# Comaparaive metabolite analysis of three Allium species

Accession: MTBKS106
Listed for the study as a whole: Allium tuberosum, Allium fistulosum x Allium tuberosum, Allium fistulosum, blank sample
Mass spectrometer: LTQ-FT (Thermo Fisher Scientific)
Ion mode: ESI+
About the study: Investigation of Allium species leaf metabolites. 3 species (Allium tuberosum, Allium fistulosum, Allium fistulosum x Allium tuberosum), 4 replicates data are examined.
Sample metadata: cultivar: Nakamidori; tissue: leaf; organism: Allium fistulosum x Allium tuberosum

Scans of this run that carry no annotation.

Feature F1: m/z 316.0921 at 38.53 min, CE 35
MZ 298.352 INT 100
MZ 261.046 INT 63
MZ 280.339 INT 54
MZ 273.128 INT 32
MZ 269.202 INT 29
MZ 242.084 INT 25
MZ 279.096 INT 25
MZ 297.278 INT 22
MZ 269.976 INT 18
MZ 271.265 INT 15
MZ 295.820 INT 12
MZ 119.941 INT 12
MZ 274.333 INT 11
MZ 283.227 INT 11
MZ 218.150 INT 11
MZ 310.950 INT 10
MZ 272.165 INT 10
MZ 303.759 INT 10
MZ 287.178 INT 8
MZ 300.918 INT 7
MZ 301.821 INT 7
MZ 132.012 INT 7
MZ 191.148 INT 6
MZ 308.732 INT 6
MZ 219.250 INT 6
MZ 136.108 INT 6
MZ 294.837 INT 5
MZ 285.939 INT 5
MZ 256.099 INT 5
MZ 149.124 INT 5
MZ 211.036 INT 5
MZ 275.066 INT 5
MZ 250.109 INT 4
MZ 259.206 INT 4
MZ 288.196 INT 4
MZ 299.124 INT 4

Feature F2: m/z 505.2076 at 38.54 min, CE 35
MZ 221.094 INT 100
MZ 253.007 INT 47
MZ 441.113 INT 31
MZ 305.158 INT 13
MZ 488.872 INT 11
MZ 473.191 INT 8
MZ 489.691 INT 6
MZ 487.214 INT 6
MZ 490.755 INT 4
MZ 193.142 INT 3
MZ 206.041 INT 3
MZ 444.824 INT 3
MZ 486.155 INT 3
MZ 190.118 INT 3
MZ 191.101 INT 2

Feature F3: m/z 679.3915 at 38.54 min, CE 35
MZ 661.206 INT 100
MZ 443.099 INT 74
MZ 548.802 INT 62
MZ 444.058 INT 60
MZ 573.671 INT 53
MZ 365.395 INT 42
MZ 517.020 INT 34
MZ 543.650 INT 30
MZ 426.966 INT 29
MZ 661.967 INT 29
MZ 647.239 INT 27
MZ 605.613 INT 27
MZ 557.134 INT 24
MZ 634.120 INT 24
MZ 668.033 INT 24
MZ 471.194 INT 22
MZ 604.680 INT 21
MZ 626.170 INT 21
MZ 575.332 INT 19
MZ 559.683 INT 19
MZ 353.043 INT 19
MZ 561.334 INT 19
MZ 632.573 INT 19
MZ 483.164 INT 19
MZ 445.216 INT 19
MZ 515.720 INT 16
MZ 441.867 INT 16
MZ 571.306 INT 15
MZ 617.576 INT 15
MZ 648.911 INT 14
MZ 340.305 INT 13
MZ 602.555 INT 13
MZ 534.137 INT 11
MZ 558.510 INT 11
MZ 383.005 INT 11
MZ 503.492 INT 10

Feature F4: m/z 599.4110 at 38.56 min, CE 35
MZ 507.335 INT 100
MZ 581.384 INT 28
MZ 221.112 INT 12
MZ 281.204 INT 7
MZ 441.309 INT 6
MZ 563.308 INT 5
MZ 364.358 INT 5
MZ 259.079 INT 5
MZ 377.280 INT 4
MZ 233.252 INT 4
MZ 489.364 INT 4
MZ 493.291 INT 4
MZ 209.201 INT 4
MZ 391.261 INT 4
MZ 359.385 INT 4
MZ 373.334 INT 3
MZ 207.202 INT 3
MZ 415.215 INT 3
MZ 299.220 INT 3
MZ 247.124 INT 3
MZ 365.429 INT 2
MZ 401.364 INT 2
MZ 261.288 INT 2
MZ 197.231 INT 2
MZ 273.083 INT 2
MZ 237.142 INT 2
MZ 325.085 INT 2

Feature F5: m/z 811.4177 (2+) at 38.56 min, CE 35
MZ 736.606 INT 100
MZ 680.069 INT 48
MZ 737.479 INT 20
MZ 1164.573 INT 15
MZ 722.663 INT 14
MZ 788.525 INT 13
MZ 787.909 INT 11
MZ 680.972 INT 11
MZ 666.485 INT 11
MZ 1165.576 INT 11
MZ 1065.557 INT 8
MZ 793.529 INT 7
MZ 1221.585 INT 7
MZ 801.681 INT 6
MZ 665.786 INT 6
MZ 1222.589 INT 5
MZ 1066.538 INT 5
MZ 994.423 INT 5
MZ 794.458 INT 3
MZ 727.735 INT 3
MZ 1166.591 INT 3
MZ 723.646 INT 3
MZ 792.730 INT 2
MZ 728.571 INT 2
MZ 308.210 INT 2
MZ 439.034 INT 2

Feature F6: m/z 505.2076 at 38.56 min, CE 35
MZ 221.106 INT 100
MZ 252.973 INT 53
MZ 441.156 INT 37
MZ 473.020 INT 14
MZ 488.990 INT 13
MZ 305.249 INT 10
MZ 489.919 INT 7
MZ 190.151 INT 5
MZ 193.228 INT 5
MZ 487.387 INT 5
MZ 490.945 INT 4
MZ 486.733 INT 3
MZ 206.195 INT 3

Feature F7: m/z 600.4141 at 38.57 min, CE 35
MZ 507.337 INT 100
MZ 581.410 INT 46
MZ 508.390 INT 37
MZ 221.064 INT 17
MZ 582.468 INT 13
MZ 563.466 INT 8
MZ 441.285 INT 7
MZ 377.335 INT 6
MZ 364.246 INT 5
MZ 415.276 INT 5
MZ 493.260 INT 5
MZ 281.202 INT 5
MZ 237.253 INT 4
MZ 209.217 INT 4
MZ 365.361 INT 4
MZ 391.248 INT 4
MZ 401.380 INT 4
MZ 233.283 INT 4
MZ 489.343 INT 4
MZ 359.296 INT 4
MZ 207.236 INT 4
MZ 299.154 INT 3
MZ 564.511 INT 3
MZ 373.283 INT 3
MZ 287.224 INT 3
MZ 261.278 INT 3
MZ 442.357 INT 3
MZ 490.588 INT 3
MZ 286.198 INT 3
MZ 275.306 INT 3
MZ 273.172 INT 3
MZ 235.282 INT 3
MZ 378.307 INT 3
MZ 259.216 INT 3
MZ 197.222 INT 2
MZ 225.220 INT 2

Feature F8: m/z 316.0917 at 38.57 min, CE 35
MZ 298.261 INT 100
MZ 260.869 INT 50
MZ 297.129 INT 34
MZ 273.068 INT 29
MZ 275.002 INT 28
MZ 304.109 INT 19
MZ 280.169 INT 13
MZ 251.165 INT 13
MZ 288.326 INT 12
MZ 300.250 INT 11
MZ 238.267 INT 11
MZ 295.221 INT 10
MZ 286.111 INT 9
MZ 272.113 INT 9
MZ 185.125 INT 8
MZ 254.712 INT 8
MZ 270.115 INT 8
MZ 301.116 INT 7
MZ 274.235 INT 6
MZ 172.847 INT 6
MZ 91.070 INT 4
MZ 248.295 INT 4
MZ 250.138 INT 4
MZ 309.101 INT 4
MZ 268.318 INT 4
MZ 217.017 INT 4
MZ 94.070 INT 4
MZ 314.370 INT 3
MZ 177.141 INT 3
MZ 271.290 INT 3
MZ 279.071 INT 3
MZ 204.882 INT 3
MZ 299.017 INT 3
MZ 294.172 INT 3
MZ 227.194 INT 2
MZ 263.144 INT 2

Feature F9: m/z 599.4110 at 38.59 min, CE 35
MZ 507.301 INT 100
MZ 581.393 INT 28
MZ 221.252 INT 12
MZ 441.343 INT 6
MZ 563.417 INT 5
MZ 233.248 INT 5
MZ 489.397 INT 5
MZ 209.202 INT 5
MZ 377.307 INT 4
MZ 281.219 INT 4
MZ 247.233 INT 4
MZ 299.303 INT 4
MZ 391.269 INT 4
MZ 415.190 INT 4
MZ 364.284 INT 4
MZ 237.209 INT 3
MZ 207.017 INT 3
MZ 365.322 INT 3
MZ 373.366 INT 3
MZ 493.271 INT 3
MZ 285.203 INT 3
MZ 223.182 INT 2
MZ 203.234 INT 2
MZ 325.315 INT 2
MZ 259.099 INT 2
MZ 401.116 INT 2
MZ 235.124 INT 2

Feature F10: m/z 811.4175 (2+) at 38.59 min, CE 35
MZ 736.572 INT 100
MZ 680.094 INT 51
MZ 788.122 INT 20
MZ 1164.511 INT 19
MZ 737.517 INT 18
MZ 681.009 INT 12
MZ 1165.523 INT 10
MZ 723.085 INT 10
MZ 1221.580 INT 9
MZ 666.632 INT 8
MZ 793.426 INT 7
MZ 727.971 INT 7
MZ 665.748 INT 7
MZ 1065.461 INT 6
MZ 722.315 INT 6
MZ 802.154 INT 5
MZ 994.532 INT 4
MZ 1222.576 INT 4
MZ 794.157 INT 4
MZ 789.121 INT 3
MZ 1066.446 INT 3
MZ 792.666 INT 3
MZ 1166.584 INT 3
MZ 308.170 INT 3
MZ 995.564 INT 3
MZ 801.433 INT 3

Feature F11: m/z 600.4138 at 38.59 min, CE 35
MZ 507.314 INT 100
MZ 581.397 INT 47
MZ 508.333 INT 38
MZ 582.417 INT 18
MZ 221.118 INT 15
MZ 441.255 INT 7
MZ 377.196 INT 7
MZ 209.234 INT 6
MZ 281.322 INT 6
MZ 563.467 INT 6
MZ 233.226 INT 5
MZ 391.267 INT 5
MZ 299.225 INT 4
MZ 365.346 INT 4
MZ 207.183 INT 4
MZ 493.306 INT 4
MZ 364.320 INT 4
MZ 415.246 INT 4
MZ 247.217 INT 4
MZ 489.294 INT 4
MZ 237.201 INT 3
MZ 373.367 INT 3
MZ 222.170 INT 3
MZ 417.369 INT 3
MZ 223.182 INT 3
MZ 273.202 INT 3
MZ 203.255 INT 3
MZ 401.375 INT 3
MZ 564.559 INT 3
MZ 263.265 INT 3
MZ 423.379 INT 3
MZ 285.038 INT 2
MZ 286.261 INT 2
MZ 359.187 INT 2
MZ 235.234 INT 2
MZ 197.158 INT 2

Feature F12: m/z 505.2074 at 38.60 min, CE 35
MZ 221.148 INT 100
MZ 253.064 INT 50
MZ 488.932 INT 28
MZ 473.054 INT 27
MZ 441.131 INT 27
MZ 489.854 INT 12
MZ 305.131 INT 11
MZ 486.443 INT 10
MZ 487.285 INT 9
MZ 445.103 INT 9
MZ 190.097 INT 7
MZ 191.120 INT 6
MZ 163.038 INT 6
MZ 457.086 INT 5
MZ 459.064 INT 5
MZ 283.225 INT 5
MZ 442.099 INT 4
MZ 475.243 INT 4
MZ 361.274 INT 3
MZ 280.880 INT 3
MZ 353.142 INT 3
MZ 277.036 INT 3
MZ 189.154 INT 3
MZ 386.262 INT 3
MZ 490.876 INT 3
MZ 211.261 INT 2
MZ 485.057 INT 2
MZ 434.930 INT 2
MZ 371.121 INT 2

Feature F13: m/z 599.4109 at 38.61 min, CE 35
MZ 507.321 INT 100
MZ 581.377 INT 26
MZ 441.299 INT 6
MZ 563.372 INT 5
MZ 489.470 INT 5
MZ 299.276 INT 5
MZ 281.276 INT 5
MZ 233.244 INT 4
MZ 359.300 INT 4
MZ 415.176 INT 4
MZ 364.358 INT 4
MZ 209.226 INT 4
MZ 377.306 INT 4
MZ 207.198 INT 3
MZ 237.128 INT 3
MZ 223.277 INT 3
MZ 285.241 INT 3
MZ 423.337 INT 3
MZ 203.180 INT 3
MZ 373.295 INT 3
MZ 341.212 INT 3
MZ 493.416 INT 3
MZ 365.334 INT 2
MZ 235.225 INT 2
MZ 225.147 INT 2
MZ 273.323 INT 2
MZ 247.111 INT 2

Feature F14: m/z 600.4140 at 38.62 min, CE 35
MZ 507.366 INT 100
MZ 581.359 INT 42
MZ 508.387 INT 28
MZ 221.063 INT 16
MZ 582.341 INT 15
MZ 441.317 INT 9
MZ 563.324 INT 8
MZ 281.258 INT 6
MZ 209.219 INT 6
MZ 377.368 INT 6
MZ 364.234 INT 6
MZ 233.141 INT 5
MZ 415.302 INT 5
MZ 391.365 INT 5
MZ 237.286 INT 4
MZ 299.294 INT 4
MZ 493.272 INT 4
MZ 525.492 INT 4
MZ 365.254 INT 4
MZ 359.212 INT 4
MZ 289.335 INT 3
MZ 373.284 INT 3
MZ 564.432 INT 3
MZ 401.294 INT 3
MZ 203.191 INT 3
MZ 261.273 INT 3
MZ 273.306 INT 3
MZ 489.328 INT 3
MZ 287.312 INT 3
MZ 286.213 INT 3
MZ 341.349 INT 3
MZ 222.119 INT 3
MZ 259.327 INT 3
MZ 247.264 INT 3
MZ 423.256 INT 3
MZ 235.226 INT 2

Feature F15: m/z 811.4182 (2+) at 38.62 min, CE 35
MZ 736.603 INT 100
MZ 680.120 INT 49
MZ 737.463 INT 19
MZ 1164.573 INT 17
MZ 788.166 INT 16
MZ 666.025 INT 10
MZ 1165.574 INT 9
MZ 723.175 INT 8
MZ 1065.567 INT 8
MZ 793.142 INT 7
MZ 1221.599 INT 7
MZ 681.157 INT 6
MZ 801.781 INT 5
MZ 1222.729 INT 5
MZ 789.072 INT 4
MZ 722.352 INT 4
MZ 994.479 INT 4
MZ 1066.486 INT 4
MZ 794.112 INT 4
MZ 1166.491 INT 4
MZ 308.113 INT 3
MZ 667.021 INT 2
MZ 671.435 INT 2
MZ 727.602 INT 2
MZ 456.198 INT 2

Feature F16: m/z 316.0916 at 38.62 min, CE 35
MZ 298.263 INT 100
MZ 261.065 INT 69
MZ 280.208 INT 46
MZ 273.052 INT 33
MZ 297.316 INT 24
MZ 268.232 INT 21
MZ 279.056 INT 17
MZ 306.868 INT 17
MZ 288.116 INT 15
MZ 295.781 INT 13
MZ 299.951 INT 13
MZ 293.693 INT 13
MZ 249.798 INT 12
MZ 271.252 INT 10
MZ 271.930 INT 7
MZ 201.230 INT 7
MZ 251.847 INT 7
MZ 254.182 INT 7
MZ 116.078 INT 6
MZ 259.156 INT 6
MZ 177.116 INT 6
MZ 241.253 INT 5
MZ 260.069 INT 5
MZ 145.131 INT 4
MZ 98.076 INT 4
MZ 263.231 INT 4
MZ 301.945 INT 4
MZ 207.064 INT 4
MZ 275.944 INT 4
MZ 230.996 INT 4
MZ 238.244 INT 4
MZ 162.059 INT 3
MZ 298.905 INT 3
MZ 159.146 INT 3
MZ 286.046 INT 3
MZ 274.978 INT 3

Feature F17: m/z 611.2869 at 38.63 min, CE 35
MZ 449.202 INT 100
MZ 398.247 INT 95
MZ 448.164 INT 46
MZ 397.222 INT 44
MZ 578.269 INT 34
MZ 450.210 INT 20
MZ 399.307 INT 16
MZ 437.157 INT 14
MZ 366.216 INT 14
MZ 195.128 INT 13
MZ 579.355 INT 9
MZ 369.246 INT 9
MZ 593.221 INT 7
MZ 436.198 INT 7
MZ 365.174 INT 6
MZ 196.167 INT 6
MZ 236.152 INT 6
MZ 368.280 INT 5
MZ 237.236 INT 4
MZ 367.314 INT 4
MZ 592.349 INT 3
MZ 435.242 INT 3
MZ 337.268 INT 2
MZ 438.273 INT 2

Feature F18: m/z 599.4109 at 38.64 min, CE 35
MZ 507.280 INT 100
MZ 581.472 INT 24
MZ 221.118 INT 14
MZ 441.349 INT 6
MZ 563.464 INT 6
MZ 281.296 INT 6
MZ 299.297 INT 5
MZ 489.436 INT 5
MZ 377.332 INT 5
MZ 364.211 INT 4
MZ 391.381 INT 4
MZ 209.152 INT 4
MZ 415.369 INT 4
MZ 493.394 INT 4
MZ 275.109 INT 3
MZ 401.289 INT 3
MZ 341.247 INT 3
MZ 359.432 INT 3
MZ 233.017 INT 3
MZ 285.055 INT 3
MZ 203.222 INT 3
MZ 273.244 INT 2
MZ 261.258 INT 2
MZ 235.183 INT 2
MZ 365.284 INT 2
MZ 237.271 INT 2
MZ 225.130 INT 2
MZ 207.144 INT 2
MZ 287.278 INT 2
MZ 286.170 INT 2

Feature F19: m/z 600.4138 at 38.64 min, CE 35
MZ 507.345 INT 100
MZ 581.396 INT 42
MZ 508.353 INT 28
MZ 582.381 INT 18
MZ 221.159 INT 16
MZ 563.383 INT 8
MZ 377.242 INT 6
MZ 233.178 INT 6
MZ 441.324 INT 6
MZ 299.156 INT 6
MZ 281.336 INT 6
MZ 489.364 INT 5
MZ 564.425 INT 5
MZ 364.282 INT 5
MZ 493.250 INT 5
MZ 359.125 INT 5
MZ 209.173 INT 4
MZ 415.332 INT 4
MZ 365.297 INT 4
MZ 247.144 INT 4
MZ 203.252 INT 4
MZ 391.402 INT 4
MZ 261.203 INT 3
MZ 273.248 INT 3
MZ 237.275 INT 3
MZ 245.134 INT 3
MZ 373.400 INT 3
MZ 401.327 INT 3
MZ 423.237 INT 3
MZ 287.285 INT 3
MZ 225.255 INT 3
MZ 235.106 INT 3
MZ 223.232 INT 3
MZ 379.331 INT 3
MZ 259.223 INT 3
MZ 494.436 INT 2

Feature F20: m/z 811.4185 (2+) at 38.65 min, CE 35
MZ 736.372 INT 100
MZ 737.199 INT 100
MZ 679.867 INT 54
MZ 680.557 INT 45
MZ 1164.573 INT 31
MZ 788.083 INT 28
MZ 1165.567 INT 20
MZ 722.633 INT 18
MZ 666.045 INT 18
MZ 801.760 INT 15
MZ 1221.557 INT 13
MZ 1065.500 INT 13
MZ 793.563 INT 12
MZ 789.085 INT 10
MZ 994.389 INT 8
MZ 728.057 INT 7
MZ 1066.502 INT 7
MZ 1222.570 INT 6
MZ 1166.599 INT 6
MZ 723.550 INT 6
MZ 792.780 INT 5
MZ 308.231 INT 5
MZ 538.336 INT 4
MZ 727.309 INT 4
MZ 456.301 INT 4
MZ 667.101 INT 4
MZ 681.424 INT 4
MZ 439.252 INT 4
MZ 794.519 INT 4
MZ 671.242 INT 3
MZ 995.461 INT 3
MZ 780.472 INT 2
MZ 1067.671 INT 2
MZ 555.381 INT 2
MZ 1223.568 INT 2
MZ 421.299 INT 2

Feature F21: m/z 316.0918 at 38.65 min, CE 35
MZ 298.340 INT 100
MZ 261.059 INT 29
MZ 307.160 INT 28
MZ 273.263 INT 27
MZ 288.146 INT 19
MZ 300.294 INT 19
MZ 301.103 INT 17
MZ 268.786 INT 14
MZ 274.820 INT 12
MZ 250.298 INT 11
MZ 207.035 INT 11
MZ 133.045 INT 10
MZ 244.153 INT 10
MZ 219.272 INT 9
MZ 271.246 INT 9
MZ 177.231 INT 8
MZ 264.888 INT 8
MZ 280.698 INT 8
MZ 190.070 INT 7
MZ 151.183 INT 5
MZ 231.202 INT 5
MZ 290.069 INT 5
MZ 220.252 INT 5
MZ 144.996 INT 5
MZ 228.178 INT 4
MZ 270.320 INT 4
MZ 292.313 INT 4
MZ 223.067 INT 3
MZ 164.013 INT 3
MZ 201.920 INT 3
MZ 278.754 INT 2
MZ 255.168 INT 2

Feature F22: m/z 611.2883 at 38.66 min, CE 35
MZ 398.264 INT 100
MZ 449.242 INT 98
MZ 448.237 INT 47
MZ 397.246 INT 43
MZ 578.232 INT 34
MZ 450.291 INT 23
MZ 399.299 INT 15
MZ 195.106 INT 13
MZ 437.099 INT 11
MZ 366.217 INT 10
MZ 369.251 INT 10
MZ 579.325 INT 9
MZ 196.101 INT 8
MZ 436.147 INT 7
MZ 365.216 INT 6
MZ 236.185 INT 6
MZ 368.383 INT 5
MZ 593.222 INT 5
MZ 592.276 INT 4
MZ 237.199 INT 3
MZ 435.164 INT 3
MZ 174.191 INT 3
MZ 438.259 INT 2
MZ 224.232 INT 2
MZ 175.161 INT 2

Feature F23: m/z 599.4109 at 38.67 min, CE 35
MZ 507.367 INT 100
MZ 581.458 INT 35
MZ 221.171 INT 13
MZ 281.259 INT 6
MZ 441.398 INT 6
MZ 563.387 INT 6
MZ 415.259 INT 5
MZ 299.245 INT 5
MZ 377.323 INT 5
MZ 493.398 INT 5
MZ 373.378 INT 4
MZ 209.149 INT 4
MZ 489.495 INT 4
MZ 364.169 INT 4
MZ 223.194 INT 3
MZ 233.127 INT 3
MZ 195.125 INT 3
MZ 391.394 INT 3
MZ 359.192 INT 3
MZ 341.288 INT 3
MZ 273.264 INT 3
MZ 247.220 INT 3
MZ 365.187 INT 3
MZ 401.337 INT 2
MZ 237.098 INT 2
MZ 286.273 INT 2
MZ 311.245 INT 2
MZ 211.121 INT 2

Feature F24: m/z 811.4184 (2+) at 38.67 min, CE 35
MZ 737.160 INT 100
MZ 736.261 INT 86
MZ 680.424 INT 43
MZ 679.775 INT 40
MZ 788.128 INT 30
MZ 1164.570 INT 27
MZ 722.607 INT 20
MZ 666.059 INT 20
MZ 681.060 INT 17
MZ 1165.548 INT 16
MZ 1065.409 INT 12
MZ 801.743 INT 11
MZ 1221.552 INT 11
MZ 793.508 INT 9
MZ 789.030 INT 8
MZ 994.486 INT 7
MZ 1222.609 INT 7
MZ 723.523 INT 6
MZ 1166.487 INT 6
MZ 727.920 INT 5
MZ 1066.498 INT 5
MZ 308.245 INT 4
MZ 666.902 INT 4
MZ 456.281 INT 4
MZ 792.803 INT 4
MZ 995.540 INT 3
MZ 794.205 INT 3
MZ 1223.654 INT 3
MZ 1358.702 INT 3
MZ 538.248 INT 2
MZ 682.560 INT 2
MZ 1136.514 INT 2
MZ 439.146 INT 2
MZ 795.285 INT 2
MZ 555.368 INT 2

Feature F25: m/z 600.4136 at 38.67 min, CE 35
MZ 507.323 INT 100
MZ 581.371 INT 44
MZ 508.372 INT 37
MZ 582.445 INT 18
MZ 221.086 INT 17
MZ 441.341 INT 9
MZ 563.355 INT 9
MZ 281.251 INT 7
MZ 377.266 INT 6
MZ 391.298 INT 6
MZ 489.411 INT 6
MZ 365.338 INT 6
MZ 207.164 INT 6
MZ 415.353 INT 5
MZ 247.242 INT 5
MZ 233.224 INT 5
MZ 299.274 INT 4
MZ 493.299 INT 4
MZ 237.230 INT 4
MZ 261.262 INT 4
MZ 209.212 INT 4
MZ 275.228 INT 4
MZ 364.313 INT 3
MZ 203.196 INT 3
MZ 373.403 INT 3
MZ 197.220 INT 3
MZ 235.247 INT 3
MZ 359.427 INT 3
MZ 490.552 INT 3
MZ 286.304 INT 3
MZ 195.160 INT 3
MZ 223.223 INT 3
MZ 259.074 INT 3
MZ 401.344 INT 3
MZ 225.253 INT 3
MZ 311.146 INT 3

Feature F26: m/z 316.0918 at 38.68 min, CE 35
MZ 298.224 INT 100
MZ 261.012 INT 38
MZ 297.262 INT 21
MZ 280.298 INT 20
MZ 273.064 INT 17
MZ 275.104 INT 13
MZ 307.323 INT 12
MZ 250.146 INT 12
MZ 301.240 INT 9
MZ 259.062 INT 7
MZ 262.194 INT 5
MZ 312.893 INT 5
MZ 232.124 INT 5
MZ 151.178 INT 5
MZ 309.132 INT 5
MZ 219.140 INT 4
MZ 293.032 INT 4
MZ 288.263 INT 4
MZ 245.052 INT 4
MZ 147.052 INT 3
MZ 232.981 INT 3
MZ 225.944 INT 3
MZ 294.954 INT 3
MZ 283.236 INT 3
MZ 120.995 INT 3
MZ 209.197 INT 3
MZ 203.124 INT 2
MZ 288.990 INT 2
MZ 239.954 INT 2
MZ 160.972 INT 2
MZ 247.125 INT 2

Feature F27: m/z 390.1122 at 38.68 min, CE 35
MZ 372.283 INT 100
MZ 132.161 INT 28
MZ 344.269 INT 21
MZ 308.075 INT 16
MZ 354.326 INT 11
MZ 326.369 INT 11
MZ 362.129 INT 5
MZ 348.253 INT 4
MZ 342.298 INT 4
MZ 165.134 INT 3
MZ 374.883 INT 3
MZ 265.161 INT 3
MZ 324.236 INT 3
MZ 336.378 INT 3
MZ 346.085 INT 2
MZ 367.165 INT 2
MZ 164.132 INT 2
MZ 333.336 INT 2

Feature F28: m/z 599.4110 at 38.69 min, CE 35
MZ 507.269 INT 100
MZ 581.395 INT 31
MZ 221.134 INT 13
MZ 563.358 INT 7
MZ 391.224 INT 6
MZ 281.268 INT 6
MZ 489.399 INT 5
MZ 441.377 INT 5
MZ 415.212 INT 4
MZ 233.217 INT 4
MZ 209.116 INT 4
MZ 493.377 INT 4
MZ 207.256 INT 4
MZ 373.258 INT 4
MZ 364.307 INT 3
MZ 237.284 INT 3
MZ 359.308 INT 3
MZ 235.162 INT 3
MZ 377.349 INT 3
MZ 258.928 INT 3
MZ 273.224 INT 3
MZ 343.302 INT 2
MZ 423.346 INT 2
MZ 277.111 INT 2
MZ 191.114 INT 2
MZ 203.238 INT 2
MZ 199.144 INT 2
MZ 285.124 INT 2
MZ 325.313 INT 2
MZ 261.324 INT 2
MZ 471.381 INT 2
MZ 289.251 INT 2
MZ 401.277 INT 2
MZ 247.179 INT 2
MZ 287.182 INT 2

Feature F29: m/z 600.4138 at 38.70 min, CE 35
MZ 507.324 INT 100
MZ 581.355 INT 43
MZ 508.277 INT 26
MZ 221.087 INT 16
MZ 582.392 INT 13
MZ 441.324 INT 7
MZ 563.436 INT 7
MZ 281.193 INT 7
MZ 377.268 INT 6
MZ 364.295 INT 5
MZ 359.318 INT 4
MZ 233.172 INT 4
MZ 365.327 INT 4
MZ 489.344 INT 4
MZ 493.332 INT 4
MZ 299.319 INT 4
MZ 207.223 INT 4
MZ 391.287 INT 4
MZ 237.163 INT 4
MZ 564.451 INT 3
MZ 209.230 INT 3
MZ 415.265 INT 3
MZ 373.274 INT 3
MZ 401.388 INT 3
MZ 197.208 INT 3
MZ 225.259 INT 3
MZ 223.258 INT 3
MZ 195.231 INT 3
MZ 525.333 INT 3
MZ 289.275 INT 2
MZ 287.252 INT 2
MZ 417.376 INT 2
MZ 247.247 INT 2

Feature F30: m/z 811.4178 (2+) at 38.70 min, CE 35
MZ 737.118 INT 100
MZ 736.420 INT 92
MZ 680.059 INT 82
MZ 788.080 INT 31
MZ 1164.529 INT 25
MZ 666.033 INT 19
MZ 681.049 INT 16
MZ 1165.516 INT 13
MZ 1065.542 INT 12
MZ 723.068 INT 11
MZ 793.404 INT 11
MZ 722.430 INT 9
MZ 1221.546 INT 9
MZ 727.852 INT 8
MZ 1066.509 INT 7
MZ 801.948 INT 6
MZ 794.155 INT 6
MZ 994.507 INT 5
MZ 1222.693 INT 5
MZ 789.057 INT 5
MZ 1166.553 INT 5
MZ 792.734 INT 4
MZ 801.310 INT 4
MZ 308.083 INT 4
MZ 456.157 INT 4
MZ 666.987 INT 4
MZ 626.419 INT 3
MZ 802.596 INT 3
MZ 439.238 INT 3
MZ 995.480 INT 3
MZ 538.351 INT 3
MZ 780.289 INT 3
MZ 795.254 INT 2
MZ 1223.649 INT 2
MZ 657.263 INT 2
